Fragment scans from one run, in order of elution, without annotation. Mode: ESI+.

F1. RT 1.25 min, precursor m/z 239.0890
mz,intensity
239.0890,100
84.9598,19
230.0328,5
60.9718,4

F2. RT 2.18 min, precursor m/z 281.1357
mz,intensity
281.1352,100
237.1094,19
263.0890,7

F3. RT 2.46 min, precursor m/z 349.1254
mz,intensity
349.1251,100
136.0615,13
86.0963,10
287.8486,6
150.1945,6
282.1621,5
131.9241,5

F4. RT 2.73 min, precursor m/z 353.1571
mz,intensity
353.1568,100
86.0964,9
104.1064,9
308.3704,8
335.1475,7
84.0439,7
180.8464,7
317.1134,7
182.0443,6
153.9053,6
86.0522,5
61.0888,5

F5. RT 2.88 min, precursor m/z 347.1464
mz,intensity
347.1462,100
136.0615,42
70.0654,7
86.0966,5
58.9528,4

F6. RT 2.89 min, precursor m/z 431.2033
mz,intensity
431.2049,100
285.1266,14
136.0750,14
84.0808,14
110.0713,13
86.0963,10
129.1015,9
84.0444,9
182.0996,7
307.3788,7
180.1053,7
309.0611,7
72.0811,7
70.0657,6

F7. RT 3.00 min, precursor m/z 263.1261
mz,intensity
263.1252,100
129.0695,11
133.0654,9
245.1161,8
109.0649,8
203.1066,8
57.0340,7
203.1462,7
184.1139,7
173.9356,7
94.0833,7
192.0689,7
191.0154,6
222.9042,6

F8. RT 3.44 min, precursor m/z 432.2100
mz,intensity
432.2069,100
86.0963,13
343.0886,8
84.0219,7
95.0492,7

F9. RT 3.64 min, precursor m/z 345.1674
mz,intensity
345.1668,100
232.9283,12
86.0966,8
301.1406,8
250.9378,7
105.9736,6
184.0732,6
59.9282,5
53.9066,5
67.0545,5

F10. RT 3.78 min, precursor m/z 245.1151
mz,intensity
245.1161,100
143.0857,12
201.0914,11
240.9087,11
84.9596,10
199.1106,9
171.0804,9
117.0695,8
185.1328,7
217.1229,6
57.0340,6
79.0541,6
79.0492,5

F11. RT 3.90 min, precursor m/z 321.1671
mz,intensity
321.1669,100
184.0727,10
109.0650,6
289.1395,6
104.1073,5
135.0802,5
204.2099,4
75.9847,4

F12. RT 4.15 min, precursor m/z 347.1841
mz,intensity
347.1828,100
329.1723,18
136.0613,16
107.0489,11
80.9478,11
165.0917,8
185.0945,8
79.0547,8
104.1074,8
129.0540,8
208.0915,8
105.0690,8
113.0582,7
67.0541,7

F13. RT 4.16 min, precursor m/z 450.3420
mz,intensity
229.1439,100
419.7240,90
406.2272,87
183.9348,76

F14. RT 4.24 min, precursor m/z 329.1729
mz,intensity
329.1729,100
104.1071,11
240.0994,9
184.0728,8
86.0965,6
271.8495,5
199.9215,5
258.8559,5
240.8697,5
81.0694,5

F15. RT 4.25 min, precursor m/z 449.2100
mz,intensity
449.2037,100
109.0651,9
149.0961,9
79.0542,8
57.0340,7
119.0852,7
131.0853,7
129.0694,7
147.0805,7
205.9869,6
159.0809,6
95.0853,6
107.0852,6
67.0544,5

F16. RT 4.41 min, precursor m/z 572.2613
mz,intensity
98.9842,100
62.0605,90
184.0731,77
57.0339,74
129.0697,65
91.0542,62
131.0853,58
431.2408,58
105.0699,57
93.0699,57
155.0103,50
117.0698,49
147.0801,47
107.0494,46

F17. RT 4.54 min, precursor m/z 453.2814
mz,intensity
453.2819,100
184.0743,2
81.0697,2
131.0021,2

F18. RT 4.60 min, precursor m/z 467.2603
mz,intensity
467.2618,100
184.0729,13
101.0600,7
55.9761,6
135.8968,5

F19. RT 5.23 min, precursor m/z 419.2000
mz,intensity
419.2021,100
184.0729,10
277.1041,7
93.0698,6
107.0857,6
95.0490,6
198.9432,6
67.0546,6
79.0539,6
264.2961,6
95.0851,5
222.1368,5
65.0042,5
71.0858,5

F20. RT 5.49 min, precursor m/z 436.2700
mz,intensity
436.2741,100
184.0726,19
93.0691,4
428.6772,4

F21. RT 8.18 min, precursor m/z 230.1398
mz,intensity
230.1423,100
148.0869,15
173.1325,10
189.1139,7
67.0546,7
58.0656,6
56.0104,5
55.9539,4

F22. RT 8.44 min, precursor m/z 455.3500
mz,intensity
455.3462,100
85.0285,12
115.0388,12
87.0441,12
57.0703,11
71.0857,9
76.0656,6
50.9645,4

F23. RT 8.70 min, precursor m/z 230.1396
mz,intensity
230.1418,100
148.0869,25
189.1128,11
172.0865,6
213.1133,6

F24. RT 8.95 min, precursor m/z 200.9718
mz,intensity
117.9597,100
87.0020,57

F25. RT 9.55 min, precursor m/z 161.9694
mz,intensity
87.9070,100
56.0187,96

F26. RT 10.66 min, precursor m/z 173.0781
mz,intensity
173.0784,100
118.9673,15
59.0496,3
117.1032,3

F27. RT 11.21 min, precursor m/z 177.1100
mz,intensity
177.1134,100
136.0869,6
135.0913,5
154.0023,5
68.9509,5

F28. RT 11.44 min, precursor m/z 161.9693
mz,intensity
121.0754,100
121.0643,78
81.9864,67
54.0706,65

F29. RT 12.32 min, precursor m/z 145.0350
mz,intensity
122.0191,100
121.9660,50
84.9597,12
62.9294,8
97.0074,6
103.9554,5
104.0083,4
102.9702,3
140.0295,3
145.0352,2
118.9670,2
90.9476,1
78.9970,1

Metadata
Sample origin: Mus musculus
Mass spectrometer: Q Exactive
Preparation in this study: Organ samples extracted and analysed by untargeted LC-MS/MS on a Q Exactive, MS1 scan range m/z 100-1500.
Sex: female
Material: heart
Project: ABX 3D Mouse Plates 22-28
Accession: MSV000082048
